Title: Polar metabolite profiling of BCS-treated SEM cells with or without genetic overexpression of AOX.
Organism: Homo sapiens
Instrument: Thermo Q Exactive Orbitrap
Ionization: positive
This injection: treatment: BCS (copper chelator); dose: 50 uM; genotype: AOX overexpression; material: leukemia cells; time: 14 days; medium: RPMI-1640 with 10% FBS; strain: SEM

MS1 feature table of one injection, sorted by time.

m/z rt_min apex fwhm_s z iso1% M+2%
315.087 3.58 1.1e5 18 - - -
157.071 3.58 9.5e4 12 - - -
422.975 3.58 7.3e4 57 - - -
97.101 3.58 6.7e4 10 - - -
344.205 3.58 6.6e4 90 - - -
235.153 3.58 6.2e4 96 - - -
141.066 3.58 5.5e4 58 - - -
207.017 3.58 5.1e4 38 - - -
186.112 3.58 4.9e4 21 - - -
193.001 3.58 4.6e4 84 - - -
107.070 3.58 4.5e4 12 - - -
201.112 3.58 4.2e4 18 - - -
506.254 3.58 4.0e4 7 - - -
523.954 3.60 3.1e5 27 - - -
209.101 3.60 1.0e5 49 - - -
134.060 3.60 9.9e4 13 - - -
393.063 3.60 7.7e4 18 - - -
285.205 3.60 7.0e4 39 - - -
538.163 3.60 5.4e4 44 - - -
287.221 3.60 5.0e4 13 - - -
270.278 3.60 4.2e4 28 - - -
309.169 3.60 4.0e4 18 - - -
152.070 3.63 4.2e5 13 - - -
381.019 3.63 2.6e5 25 1 20 -
454.923 3.63 6.2e4 12 - - -
87.044 3.63 6.0e4 52 - - -
482.403 3.63 5.6e4 90 - - -
172.141 3.63 5.0e4 12 - - -
185.164 3.63 4.2e4 54 - - -
235.007 3.65 1.0e5 10 - - -
131.034 3.65 9.1e4 12 - - -
182.065 3.65 5.6e4 9 - - -
204.123 3.65 5.3e4 34 - - -
525.951 3.65 4.8e4 15 - - -
213.098 3.68 3.8e5 54 - - -
113.071 3.68 2.4e5 15 - - -
214.090 3.68 2.3e5 57 - - -
146.117 3.68 1.2e5 16 - - -
164.055 3.68 8.5e4 9 - - -
481.940 3.68 8.2e4 46 - - -
